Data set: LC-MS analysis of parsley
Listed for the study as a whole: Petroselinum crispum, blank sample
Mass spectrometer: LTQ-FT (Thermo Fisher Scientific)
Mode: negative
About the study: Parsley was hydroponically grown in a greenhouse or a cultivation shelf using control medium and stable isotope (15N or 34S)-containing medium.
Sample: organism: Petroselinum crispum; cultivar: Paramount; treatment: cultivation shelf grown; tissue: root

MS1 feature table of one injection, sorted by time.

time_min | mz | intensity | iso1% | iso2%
35.50 | 387.1131 | 7.0e3 | - | -
35.57 | 442.1566 | 5.3e4 | 15 | -
35.57 | 508.2029 | 2.9e4 | - | -
35.57 | 525.2181 | 2.8e4 | - | -
35.57 | 901.2242 | 2.5e4 | - | -
35.57 | 709.2906 | 2.1e4 | - | -
35.57 | 495.0458 | 1.7e4 | - | -
35.57 | 513.1852 | 1.5e4 | - | -
35.57 | 487.1447 | 1.3e4 | - | -
35.57 | 477.1955 | 1.2e4 | - | -
35.57 | 478.1566 | 9.6e3 | - | -
35.57 | 509.1244 | 6.9e3 | - | -
35.65 | 523.2027 | 9.0e4 | 22 | -
35.65 | 296.1137 | 1.3e4 | - | -
35.65 | 788.1997 | 1.3e4 | - | -
35.65 | 393.1761 | 1.1e4 | - | -
35.65 | 565.1760 | 9.9e3 | - | -
35.65 | 511.1450 | 9.4e3 | - | -
35.65 | 431.1567 | 9.3e3 | - | -
35.70 | 361.1501 | 7.9e4 | 19 | -
35.70 | 619.1503 | 5.4e4 | 24 | -
35.70 | 519.1699 | 3.6e4 | - | -
35.70 | 575.1558 | 1.4e4 | - | -
35.76 | 529.2494 | 5.9e4 | 26 | -
35.76 | 521.1876 | 3.1e4 | - | -
35.76 | 429.1386 | 1.5e4 | - | -
35.84 | 547.1300 | 9.7e4 | 26 | -
35.84 | 539.1978 | 1.4e4 | - | -
35.84 | 341.0879 | 1.3e4 | - | -
35.84 | 353.1442 | 7.5e3 | - | -
35.91 | 795.3301 | 4.0e4 | - | -
35.91 | 469.2283 | 1.8e4 | - | -
35.91 | 591.1542 | 1.6e4 | - | -
35.91 | 491.1780 | 1.3e4 | - | -
35.97 | 509.2229 | 6.0e4 | 25 | -
35.97 | 967.4237 | 3.2e4 | - | -
35.97 | 407.1011 | 2.7e4 | - | -
35.97 | 520.1325 | 2.3e4 | - | -
35.97 | 599.3073 | 2.0e4 | - | -
35.97 | 503.1448 | 1.7e4 | - | -
35.97 | 455.1385 | 6.7e3 | - | -
35.97 | 459.0213 | 6.3e3 | - | -
36.03 | 783.2336 | 8.5e4 | 39 | 13
36.03 | 941.3514 | 8.2e4 | 56 | -
36.03 | 915.2753 | 5.3e4 | - | -
36.03 | 245.0411 | 2.8e4 | - | -
36.03 | 491.0889 | 2.2e4 | - | -
36.03 | 727.2077 | 2.1e4 | - | -
36.03 | 614.7441 | 1.5e4 | - | -
36.03 | 612.6504 | 1.4e4 | - | -
36.03 | 546.2018 | 1.2e4 | - | -
36.03 | 968.4411 | 1.1e4 | - | -
36.03 | 361.0685 | 7.6e3 | - | -
36.10 | 741.1859 | 6.0e4 | - | -
36.10 | 647.2191 | 3.7e4 | - | -
36.10 | 705.2599 | 2.5e4 | - | -
36.10 | 321.1186 | 1.2e4 | - | -
36.10 | 481.1374 | 9.5e3 | - | -
36.10 | 526.2198 | 7.4e3 | - | -
36.15 | 435.0594 | 8.2e4 | - | -
36.15 | 415.0879 | 8.1e4 | - | -
36.15 | 619.2240 | 6.5e4 | - | -
36.15 | 531.1364 | 3.8e4 | - | -
36.15 | 655.1488 | 3.3e4 | - | -
36.15 | 388.0881 | 2.9e4 | - | -
36.15 | 454.1352 | 2.9e4 | - | -
36.15 | 401.1087 | 2.8e4 | - | -
36.15 | 563.2353 | 1.9e4 | - | -
36.15 | 899.2977 | 1.8e4 | - | -
36.15 | 633.2026 | 1.7e4 | - | -
36.15 | 585.2187 | 1.3e4 | - | -
36.15 | 560.3272 | 1.3e4 | - | -
36.15 | 516.9769 | 1.2e4 | - | -
36.15 | 613.6962 | 7.8e3 | - | -
36.15 | 561.6361 | 7.0e3 | - | -
36.22 | 517.7202 | 1.4e4 | - | -
36.22 | 489.1608 | 1.3e4 | - | -
36.22 | 962.2559 | 1.2e4 | - | -
36.22 | 443.1582 | 9.1e3 | - | -
36.29 | 613.1784 | 6.3e4 | - | -
36.29 | 511.2028 | 5.3e4 | 19 | -
36.29 | 659.1816 | 5.1e4 | - | -
36.29 | 433.1354 | 2.3e4 | - | -
36.29 | 607.1860 | 9.3e3 | - | -
36.29 | 417.1753 | 7.2e3 | - | -
36.29 | 465.1593 | 7.1e3 | - | -
36.29 | 847.0723 | 6.3e3 | - | -
36.36 | 641.1698 | 3.1e4 | - | -
36.36 | 453.1611 | 1.9e4 | - | -
36.36 | 500.1955 | 1.5e4 | - | -
36.36 | 382.1134 | 1.2e4 | - | -
36.36 | 475.1462 | 1.1e4 | - | -
36.36 | 579.1891 | 1.1e4 | - | -
36.36 | 595.1712 | 8.2e3 | - | -
36.45 | 476.1227 | 1.7e4 | - | -
36.45 | 540.1708 | 1.2e4 | - | -
36.45 | 591.1931 | 1.1e4 | - | -
36.53 | 527.2339 | 3.2e4 | - | -
36.53 | 433.2072 | 2.8e4 | - | -
36.53 | 679.2430 | 2.1e4 | - | -
36.53 | 486.1814 | 1.9e4 | - | -
36.53 | 549.1253 | 1.2e4 | - | -
36.53 | 493.1926 | 1.1e4 | - | -
36.61 | 677.2336 | 6.8e4 | - | -
36.61 | 373.1499 | 5.4e4 | - | -
36.61 | 431.1196 | 3.8e4 | - | -
36.61 | 525.2206 | 3.3e4 | - | -
36.61 | 559.2391 | 3.2e4 | - | -
36.68 | 515.1401 | 8.7e4 | 24 | -
36.68 | 431.1553 | 5.7e4 | - | -
36.68 | 665.2284 | 5.5e4 | 32 | -
36.68 | 433.1718 | 2.4e4 | - | -
36.68 | 435.1867 | 1.3e4 | - | -
36.68 | 389.1799 | 7.6e3 | - | -
36.74 | 661.1970 | 9.4e4 | - | -
36.74 | 771.1968 | 8.1e4 | 43 | -
36.74 | 605.2126 | 3.5e4 | 33 | -
36.74 | 609.2016 | 2.7e4 | - | -
36.74 | 354.0907 | 8.4e3 | - | -
36.74 | 477.1623 | 6.5e3 | - | -
36.82 | 361.1499 | 5.4e4 | - | -
36.82 | 707.2415 | 3.3e4 | - | -
36.82 | 379.1605 | 2.5e4 | - | -
36.82 | 377.1814 | 1.8e4 | - | -
36.82 | 609.2746 | 1.8e4 | - | -
36.82 | 1127.6391 | 1.0e4 | - | -
36.82 | 521.0582 | 7.4e3 | - | -
36.92 | 445.1348 | 5.2e4 | - | -
36.92 | 399.0934 | 3.5e4 | - | -
36.92 | 393.1770 | 1.1e4 | - | -
37.02 | 461.2026 | 6.8e4 | 26 | -
37.02 | 471.1501 | 6.6e4 | - | -
37.02 | 353.0876 | 5.4e4 | - | -
37.02 | 524.1988 | 4.3e4 | - | -
37.02 | 523.2030 | 4.0e4 | - | -
37.02 | 361.1776 | 3.3e4 | - | -
37.02 | 539.2341 | 1.9e4 | - | -
37.10 | 467.1767 | 7.4e4 | - | -
37.10 | 405.0492 | 6.9e4 | 12 | -
37.10 | 453.1973 | 4.0e4 | - | -
37.10 | 587.1253 | 3.1e4 | - | -
37.10 | 515.2347 | 2.3e4 | 45 | -
37.10 | 755.2400 | 2.2e4 | - | -
37.10 | 377.0907 | 1.8e4 | - | -
37.10 | 389.0910 | 1.7e4 | - | -
37.10 | 590.2452 | 1.6e4 | - | -
37.10 | 389.1449 | 1.2e4 | - | -
37.10 | 387.1128 | 6.7e3 | - | -
37.16 | 433.2076 | 6.9e4 | - | -
37.16 | 635.2176 | 2.3e4 | - | -
37.23 | 535.1664 | 3.8e4 | 43 | -
37.23 | 269.1029 | 1.9e4 | - | -
37.23 | 531.1097 | 1.6e4 | - | -
37.23 | 962.2556 | 1.6e4 | - | -
37.23 | 562.9559 | 1.4e4 | - | -
37.23 | 525.2220 | 1.3e4 | - | -
37.23 | 779.2355 | 1.0e4 | - | -
37.23 | 435.1910 | 7.0e3 | - | -
37.23 | 549.1843 | 6.3e3 | - | -
37.29 | 849.3005 | 6.3e4 | - | -
37.29 | 437.1215 | 4.4e4 | 21 | 26
37.29 | 919.3069 | 2.7e4 | - | -
37.29 | 823.3064 | 2.3e4 | - | -
37.29 | 843.1074 | 2.0e4 | - | -
37.29 | 612.6503 | 1.8e4 | - | -
37.29 | 562.0767 | 1.5e4 | - | -
37.29 | 673.2241 | 1.1e4 | - | -
37.29 | 546.0689 | 9.8e3 | - | -
37.35 | 565.2499 | 9.1e4 | 24 | -
37.35 | 499.1443 | 2.6e4 | - | -
37.35 | 1124.1367 | 1.2e4 | - | -
37.35 | 715.2445 | 7.4e3 | - | -
37.41 | 613.2342 | 3.6e4 | - | -
37.41 | 551.1756 | 3.1e4 | - | -
37.41 | 967.4215 | 1.4e4 | - | -
37.41 | 475.1479 | 1.2e4 | - | -
37.50 | 421.1645 | 3.1e4 | - | -
37.50 | 487.1466 | 2.9e4 | - | -
37.50 | 379.0665 | 2.8e4 | - | -
37.50 | 495.2081 | 2.6e4 | - | -
37.50 | 595.2964 | 2.1e4 | - | -
37.57 | 509.1509 | 1.1e5 | 19 | -
37.57 | 354.1013 | 5.4e4 | 29 | -
37.57 | 463.2185 | 2.8e4 | - | -
37.57 | 534.1866 | 2.2e4 | - | -
37.57 | 623.1595 | 1.9e4 | - | -
37.57 | 569.2118 | 1.2e4 | - | -
37.57 | 605.1696 | 1.1e4 | - | -
37.57 | 363.1669 | 1.0e4 | - | -
37.64 | 563.2341 | 8.3e4 | 25 | -
37.64 | 899.2984 | 7.5e4 | - | -
37.64 | 997.3559 | 6.1e4 | 46 | -
37.64 | 485.2236 | 4.5e4 | - | -
37.64 | 517.2273 | 1.6e4 | - | -
37.64 | 959.6920 | 1.1e4 | - | -
37.64 | 633.2058 | 1.0e4 | - | -
37.64 | 609.2049 | 9.3e3 | - | -
37.64 | 511.1993 | 7.7e3 | - | -
37.71 | 666.2396 | 5.4e4 | 35 | -
37.71 | 537.1966 | 4.1e4 | 27 | -
